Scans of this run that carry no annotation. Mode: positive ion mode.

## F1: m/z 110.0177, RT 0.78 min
98.513 100
99.019 26
77.999 24
107.514 20
89.495 3

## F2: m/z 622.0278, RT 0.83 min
622.031 100
558.017 11
477.036 9
551.086 7
370.965 7
356.968 7
336.936 6
370.934 6
210.912 6
247.145 6
353.948 5
247.932 5
455.977 5
476.018 5

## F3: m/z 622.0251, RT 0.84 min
622.029 100
540.007 19
312.929 11
153.046 10
254.926 9
558.011 9
434.961 9
367.970 9
331.944 9
248.919 9
413.988 8
416.958 8
309.948 8
437.968 8

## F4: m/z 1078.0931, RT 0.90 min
157.082 100
206.144 16
153.150 14
158.085 14
701.184 11
922.014 11
1063.953 10
893.838 10
783.836 10
584.694 9
688.004 9
842.596 8
380.927 8
959.991 8

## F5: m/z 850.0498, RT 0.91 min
808.012 100
850.055 40
809.008 30
317.941 20
452.751 17
732.002 14
235.969 14
563.955 13
591.901 12
324.836 9
675.993 9
480.009 9
556.756 8
848.019 8

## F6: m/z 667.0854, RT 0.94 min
622.029 100
623.036 26
373.956 19
365.004 18
538.910 16
186.018 16
512.721 14
229.952 13
541.022 13
349.967 12
457.985 12
583.909 11
393.964 10
541.853 8

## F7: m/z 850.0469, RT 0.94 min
807.998 100
577.855 15
257.937 13
228.120 13
613.657 13
490.720 13
148.053 13
488.860 12
622.093 12
359.951 12
739.535 12
436.926 11
232.911 11
539.764 11

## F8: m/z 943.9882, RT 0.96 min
943.993 100
680.463 31
922.608 26
685.631 22
762.512 21
185.012 19
689.815 19
880.726 18
727.384 17
488.066 16
667.719 15
661.149 15
886.711 14
571.716 12

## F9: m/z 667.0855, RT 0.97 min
622.022 100
477.976 13
623.049 13
404.960 13
254.926 12
418.961 11
228.116 11
248.893 11
413.976 11
541.010 11
284.894 10
274.923 10
503.908 10
411.984 9

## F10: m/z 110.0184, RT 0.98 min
98.510 100
89.510 46
99.013 39
99.897 5

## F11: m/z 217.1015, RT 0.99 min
217.102 100
174.951 14
199.038 5
175.958 4

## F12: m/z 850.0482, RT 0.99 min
807.999 100
850.050 46
808.058 31
743.447 21
534.127 18
247.922 16
675.983 16
452.009 14
248.855 12
578.692 12
693.984 12
650.907 11
644.703 11
809.000 10

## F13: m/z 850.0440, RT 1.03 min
808.013 100
809.008 34
461.986 26
850.054 24
661.047 22
675.984 20
228.129 19
443.969 17
196.089 17
646.809 16
730.426 15
808.061 15
503.936 13
564.970 13

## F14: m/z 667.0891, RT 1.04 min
622.032 100
623.035 27
228.112 21
475.994 15
380.835 14
624.028 14
307.963 12
390.897 10
233.974 9
583.749 9
413.983 9
464.153 8
461.998 7
352.026 7

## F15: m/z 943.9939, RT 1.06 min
944.002 100
306.853 41
764.009 38
228.120 32
742.132 27
701.807 17
793.952 17
870.833 16
880.671 14
598.828 9

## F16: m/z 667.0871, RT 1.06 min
622.035 100
311.957 14
345.913 14
312.885 14
623.043 13
352.934 12
393.968 12
349.960 11
477.982 10
395.961 10
621.040 9
271.932 9
477.161 9
316.945 9

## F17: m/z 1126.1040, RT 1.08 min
205.095 100
188.068 54
922.016 44
228.118 15
159.090 14
388.227 14
742.957 13
1030.655 12
814.467 12
992.757 11
923.025 8
677.978 7
524.103 7
1053.775 6

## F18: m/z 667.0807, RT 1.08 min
622.026 100
393.963 21
455.983 18
540.000 18
227.085 17
623.028 17
352.947 15
227.925 13
410.770 13
243.935 12
456.970 11
586.782 11
332.936 10
597.839 8

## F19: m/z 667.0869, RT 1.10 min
622.022 100
623.033 19
540.012 15
308.947 12
412.989 10
596.706 10
541.887 9
332.952 9
188.072 8
542.009 8
458.044 7
626.912 7
382.827 6
558.036 6

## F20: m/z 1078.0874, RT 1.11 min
157.083 100
638.134 12
1072.425 12
953.836 11
970.889 11
749.855 9
771.588 9
944.981 7
943.991 6
1008.226 6
946.008 5
359.155 4
681.343 3
722.743 3

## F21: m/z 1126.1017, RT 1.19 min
205.096 100
188.067 72
922.002 39
1014.818 32
1001.731 25
249.057 23
950.014 23
189.071 22
922.196 22
923.005 21
504.082 19
301.126 19
164.926 17
206.100 17

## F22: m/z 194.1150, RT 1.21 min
194.116 100
172.956 30
190.961 16

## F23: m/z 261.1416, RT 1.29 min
261.139 100
132.099 43
130.048 19
118.083 14
244.118 13
244.001 12
133.108 12
236.994 9
243.061 9
215.127 8
243.126 7
198.108 4

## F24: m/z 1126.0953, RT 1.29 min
205.092 100
922.034 52
188.066 29
923.015 23
249.053 15
867.058 15
826.728 15
930.769 13
226.104 13
674.855 12
330.961 11
206.091 11
789.995 11
584.842 9

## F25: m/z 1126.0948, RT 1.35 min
205.093 100
188.069 67
922.004 50
923.019 15
189.072 15
206.102 14
989.624 12
922.117 12
118.066 11
207.084 10
920.653 10
208.095 9
711.174 9
791.000 9

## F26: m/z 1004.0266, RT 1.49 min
943.982 100
945.008 46
228.123 37
83.025 24
240.118 17
652.132 16
943.527 16
648.028 16
783.698 15
957.968 15
960.008 13
777.815 11
945.986 10
807.566 7

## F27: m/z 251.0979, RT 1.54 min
251.095 100
191.022 34
214.189 24
193.061 24
209.943 20
182.028 20
188.134 18
226.984 17

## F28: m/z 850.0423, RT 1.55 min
808.003 100
809.044 32
313.916 23
221.932 21
431.932 20
744.320 19
756.886 17
572.916 17
798.535 16
770.960 15
299.927 15
302.099 14
347.016 14
365.266 13

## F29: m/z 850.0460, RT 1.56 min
808.001 100
675.985 54
850.056 28
236.958 24
376.987 19
461.969 19
463.191 19
630.080 18
815.687 15
699.999 14
421.041 13
750.302 13
267.111 13
689.969 13

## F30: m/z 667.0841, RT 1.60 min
622.036 100
356.277 22
558.013 17
349.956 15
623.047 15
464.044 14
420.466 13
616.959 13
354.935 12
529.142 12
289.932 11
626.648 10
269.954 10
579.461 8

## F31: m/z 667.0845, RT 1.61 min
622.028 100
540.912 13
517.993 11
623.027 11
624.052 10
288.924 9
295.004 9
477.981 9
349.963 8
331.964 8
415.984 8
565.101 8
290.924 7
456.012 7

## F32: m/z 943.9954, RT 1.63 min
943.995 100
539.998 13
263.921 11
720.877 11
688.984 11
540.983 10
495.215 8
641.846 7
850.613 7
878.577 5

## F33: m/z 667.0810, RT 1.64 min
622.023 100
623.045 20
621.966 12
292.995 10
325.129 10
479.001 9
505.967 8
455.981 8
329.956 7
523.975 7
444.912 7
540.006 7
585.781 7
309.936 6

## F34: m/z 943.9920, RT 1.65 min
943.997 100
420.881 14
844.690 11
183.077 10
629.647 9
309.135 9
660.718 9
706.915 9
880.029 8
228.138 8
791.123 8
884.586 8
875.786 7
644.053 6

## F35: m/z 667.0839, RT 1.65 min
622.032 100
623.044 21
622.161 19
289.929 17
332.883 15
570.012 14
433.980 13
412.137 13
244.087 13
207.947 11
274.935 11
270.909 11
495.782 10
558.007 10

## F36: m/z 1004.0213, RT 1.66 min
943.987 100
945.987 46
693.309 38
572.615 32
80.944 28
945.100 27
542.694 26
945.043 26
84.910 25
228.116 25
508.708 24
681.967 24
914.766 19
654.218 18

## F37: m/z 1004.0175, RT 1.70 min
943.994 100
122.032 21
945.002 21
310.870 20
746.620 19
228.117 18
904.895 16
731.004 15
256.126 14
683.920 14
604.157 14
703.963 14
527.139 13
677.806 13

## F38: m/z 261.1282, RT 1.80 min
261.128 100
86.096 9
166.089 9
163.070 8
114.113 7
102.055 7
214.927 4
158.032 3

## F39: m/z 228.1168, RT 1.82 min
204.966 100
182.069 93
116.067 61
210.849 35

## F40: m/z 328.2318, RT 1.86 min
328.233 100
283.173 77
311.131 37
289.928 36
103.036 34
247.120 34
218.911 32
177.111 30
202.981 29
326.165 25
196.121 24
284.180 24
106.067 23
285.275 23

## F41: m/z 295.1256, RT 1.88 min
166.082 100
120.079 49
120.104 30
280.163 25
232.092 24
187.123 23
282.995 19
86.094 18
180.114 17
167.085 14
130.051 12
272.894 8
146.063 6
186.086 3

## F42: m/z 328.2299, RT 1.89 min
283.174 100
328.227 60
177.107 18
219.093 18
243.084 17
190.126 16
285.284 15
129.103 15
204.980 13
282.194 13
247.123 12
284.181 12
308.933 10
132.097 9

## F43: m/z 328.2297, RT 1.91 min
328.232 100
283.179 74
175.100 28
310.969 21
187.169 18
269.242 18
134.047 17
215.143 15
285.273 15
195.120 15
259.005 14
326.218 14
172.042 10
197.103 10

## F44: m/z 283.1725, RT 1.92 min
133.086 100
89.057 43
178.111 39
177.116 30
167.146 29
243.920 27
266.168 26
264.935 21
179.178 19
239.156 17
191.094 15
245.135 15

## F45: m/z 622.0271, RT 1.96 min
622.030 100
393.970 11
396.955 7
395.931 6
274.922 6
455.976 6
411.186 6
558.050 5
317.109 5
353.956 5
127.982 4
477.987 4
411.968 4
574.091 4

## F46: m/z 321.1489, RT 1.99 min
321.147 100
303.144 75
319.131 30
259.124 22
171.081 18
247.164 17
141.103 17
203.125 17
304.137 17
250.920 16
232.087 16
277.974 14
262.138 13
319.165 12

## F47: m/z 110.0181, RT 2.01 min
110.018 100
108.018 75
90.004 47
87.000 15

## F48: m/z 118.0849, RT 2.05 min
118.084 100
118.110 11

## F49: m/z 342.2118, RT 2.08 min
297.151 100
342.208 75
153.052 26
120.063 22
216.098 19
259.160 17
281.163 16
325.162 15
263.152 15
247.109 14
177.117 13
326.210 13
298.159 6
298.187 4

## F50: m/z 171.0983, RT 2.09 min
171.097 100
144.101 19
148.007 11
153.124 9

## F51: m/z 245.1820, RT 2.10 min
86.095 100
245.182 96
231.079 20
132.101 15
123.114 12
86.118 5

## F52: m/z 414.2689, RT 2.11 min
414.268 100
264.182 13
308.200 8
107.047 7
389.979 7
360.211 6
206.081 6
143.118 6
228.113 6
199.070 5
212.084 5
331.266 5
333.198 5
220.150 4

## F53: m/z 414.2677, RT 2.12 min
414.269 100
264.180 18
220.158 14
228.116 13
342.205 7
228.147 7
128.089 6
114.078 6
195.080 6
132.100 6
176.118 6
321.127 5
130.095 5
352.243 5

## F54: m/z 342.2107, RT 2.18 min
342.207 100
297.157 89
133.088 18
322.175 14
279.138 13
290.293 13
168.154 12
228.127 12
298.164 12
239.163 11
241.109 10
151.094 10
324.210 10
244.124 9

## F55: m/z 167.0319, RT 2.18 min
167.030 100
108.043 20
117.087 17
149.118 17
123.041 17
125.984 17
151.120 12
105.029 11
131.929 10
150.027 9
133.094 5

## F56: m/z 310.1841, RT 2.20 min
310.180 100
222.122 17
264.992 13
103.037 12
239.142 12
282.202 10
283.198 9
277.057 6
277.170 4

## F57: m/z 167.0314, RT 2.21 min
167.030 100
149.113 73
149.035 29
144.002 26

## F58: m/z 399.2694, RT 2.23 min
354.207 100
248.148 32
355.225 28
394.791 22
249.148 22
384.220 20
133.081 17
204.124 17
364.191 17
116.071 16
382.205 15
397.239 15
220.156 14
160.086 14

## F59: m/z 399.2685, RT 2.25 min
354.206 100
248.147 30
160.093 24
336.196 24
176.124 18
187.111 14
187.143 13
292.166 13
356.247 12
384.229 12
125.063 11
268.110 10
355.213 10
204.122 9

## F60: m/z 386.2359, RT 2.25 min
386.235 100
341.176 77
368.189 32
271.135 30
103.035 28
133.087 28
306.191 26
130.048 23
368.164 23
368.238 23
366.205 23
384.208 20
187.148 18
350.195 17

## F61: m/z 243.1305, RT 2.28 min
197.129 100
132.105 38
165.098 37
225.123 33
148.086 28
198.130 27

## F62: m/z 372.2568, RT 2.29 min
372.258 100
327.200 76
133.083 13
328.205 11
354.211 8
221.136 7
325.183 4
239.156 3
326.214 3
116.065 2
355.212 2
370.428 2
100.112 2
309.190 2

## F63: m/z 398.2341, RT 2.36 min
398.233 100
354.210 92
204.120 90
248.151 71
355.218 34
336.196 24
116.066 24
382.203 21
132.062 17
370.257 14
350.979 13
176.139 13
254.903 13
327.224 13

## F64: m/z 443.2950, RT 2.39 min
398.238 100
204.122 30
248.149 19
399.241 14
205.126 7
292.171 6
381.228 5
400.243 5
428.251 5
370.243 5
380.213 4
398.285 4
398.435 3
234.129 3

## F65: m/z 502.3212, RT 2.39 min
502.321 100
499.791 12
117.067 10
131.085 10
81.066 10
132.096 10
149.179 9
459.236 9
456.207 9
177.084 9
196.090 9
221.159 9
140.084 9
429.256 9

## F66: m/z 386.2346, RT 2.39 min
371.227 100
103.037 45
386.234 20
316.164 18
357.008 18
341.180 16
157.138 15
111.079 15
333.153 15
173.122 15
329.197 14
142.937 13
133.083 13
369.220 13

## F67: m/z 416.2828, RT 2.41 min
416.281 100
371.223 32
398.235 26
372.229 9
248.146 8
399.248 7
292.173 5
133.084 4
380.230 4
177.111 3
229.124 3
160.055 3
265.165 2
309.037 2

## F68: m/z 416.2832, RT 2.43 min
416.282 100
371.226 67
177.107 17
398.238 12
133.085 11
221.146 5
204.122 5
372.227 4
103.033 4
380.215 3
153.068 3
372.279 3
195.120 2
355.201 2

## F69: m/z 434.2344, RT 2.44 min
434.231 100
228.127 10
278.045 5
306.981 5
361.092 5
373.963 5
348.207 4
276.130 4
432.299 4
328.159 3
432.220 3
282.100 3
287.097 3
415.218 3

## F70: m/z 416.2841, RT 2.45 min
416.284 100
371.226 42
133.083 11
372.227 11
398.236 8
177.110 6
353.180 2
89.056 2
399.240 2
283.170 2
130.087 2
235.114 2
134.038 2
373.228 2

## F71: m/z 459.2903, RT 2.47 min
442.259 100
412.255 38
248.145 34
204.119 32
424.247 23
174.110 23
413.270 22
443.266 22
394.240 20
292.173 20
218.137 16
380.224 15
220.156 12
336.193 12

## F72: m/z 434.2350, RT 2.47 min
434.233 100
228.119 12
229.125 3
197.126 3
199.076 2
261.131 2
387.196 2
328.134 2
432.286 2
125.051 2
432.187 2
201.108 2
221.093 2
321.179 2

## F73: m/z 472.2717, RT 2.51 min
455.241 100
472.276 62
234.126 41
456.263 30
89.057 23
133.086 20
174.113 18
134.089 17
411.234 17
264.177 16
442.266 16
251.128 16
278.152 16
228.122 16

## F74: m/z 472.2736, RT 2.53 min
455.248 100
456.267 43
472.270 29
350.214 19
133.084 16
174.105 16
457.273 15
130.087 12
468.869 12
438.265 12
218.103 12
218.149 10
439.268 10
85.027 10

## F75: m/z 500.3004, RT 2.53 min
218.134 100
438.269 99
456.285 94
456.251 73
189.115 65
96.056 58
218.098 47
311.696 44
415.154 41
295.167 41
252.781 39
219.111 38
347.148 36
457.282 35

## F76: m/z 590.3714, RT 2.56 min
590.374 100
469.655 11
441.761 8
159.107 8
200.893 7
110.072 6
250.077 6
574.316 6
556.300 6
220.157 6
440.293 6
352.241 6
285.083 6
564.029 6

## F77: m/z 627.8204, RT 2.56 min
546.344 100
627.826 48
452.246 34
298.144 31
169.028 29
177.089 29
548.352 27
343.158 27
547.351 26
308.226 26
365.188 25
580.701 25
157.056 25
601.997 24

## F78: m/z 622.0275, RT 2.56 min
622.031 100
351.955 15
269.931 14
393.967 8
601.298 8
490.210 8
540.012 8
289.939 7
186.960 7
508.274 7
217.090 6
203.115 6
163.110 6
517.253 6

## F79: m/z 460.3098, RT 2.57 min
460.311 100
415.254 38
416.254 9
442.266 8
177.110 5
133.083 5
221.138 4
309.186 2
457.276 2
415.311 1
327.198 1
131.064 1
351.145 1
414.274 1

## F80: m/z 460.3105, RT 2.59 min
460.307 100
415.249 33
442.265 6
133.084 6
416.258 5
177.108 4
417.254 2
221.139 2
371.226 2
89.059 1
458.283 1
414.270 1
443.233 1
134.089 1

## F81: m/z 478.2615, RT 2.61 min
478.264 100
173.075 9
354.217 8
430.278 7
228.109 6
330.177 6
383.186 6
277.144 6
217.100 6
204.117 6
266.072 5
416.182 5
261.131 5
449.858 5

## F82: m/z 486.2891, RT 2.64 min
486.289 100
292.173 87
204.120 40
458.286 26
116.030 18
248.150 17
308.197 15
220.152 14
160.091 13
162.089 13
296.024 12
171.126 12
322.948 12
229.157 12

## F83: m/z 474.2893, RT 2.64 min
456.286 100
474.294 84
459.276 44
429.230 42
457.279 30
271.114 29
472.661 25
460.285 22
455.241 22
174.116 22
228.118 21
129.106 21
133.084 20
191.086 19

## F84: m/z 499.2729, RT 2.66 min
499.271 100
350.216 32
497.231 26
262.160 22
306.186 21
218.138 20
133.082 18
174.112 16
394.245 14
184.159 11
239.143 11
112.047 11
438.265 11
385.715 10

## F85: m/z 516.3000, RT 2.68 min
500.298 100
499.266 50
306.186 40
218.134 36
350.213 21
262.160 18
501.302 16
174.112 15
482.284 14
351.212 12
394.238 12
501.258 8
111.043 8
411.216 7

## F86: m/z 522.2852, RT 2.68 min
522.283 100
305.156 4
261.129 3
520.313 3
218.105 2
374.234 1
178.118 1
324.093 1
519.316 1
351.226 1
264.170 1
123.080 1
220.144 1
478.767 1

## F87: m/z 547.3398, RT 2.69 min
530.318 100
531.318 35
248.146 28
204.122 22
380.229 15
292.176 15
500.303 15
262.161 15
350.214 14
481.264 11
502.319 11
306.195 11
501.315 9
336.196 9

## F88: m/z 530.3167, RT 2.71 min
530.315 100
336.199 37
292.172 31
248.149 29
380.226 22
204.119 16
424.249 13
502.317 9
486.293 9
160.094 8
468.290 7
308.203 7
220.148 6
337.202 6

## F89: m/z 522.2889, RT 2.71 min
522.286 100
261.125 7
283.100 7
474.275 6
519.314 6
163.100 6
474.702 6
506.984 5
131.114 5
520.316 5
181.091 5
281.094 5
460.292 5
349.126 4

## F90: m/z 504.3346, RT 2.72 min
504.341 100
459.276 28
486.287 6
133.080 5
103.035 4
487.285 4
458.282 4
297.169 3
487.227 3
341.180 3
265.206 3
491.392 3
160.093 3
410.207 3

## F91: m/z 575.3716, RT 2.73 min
530.318 100
292.178 54
336.198 32
248.144 28
531.323 24
532.328 22
560.321 16
239.100 12
394.231 12
502.320 11
160.095 11
491.691 10
454.262 10
184.104 10

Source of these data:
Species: Homo sapiens
Mass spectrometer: maXis
Preparation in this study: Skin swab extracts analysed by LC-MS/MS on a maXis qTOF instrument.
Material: skin swab extract
Study: skin swabs
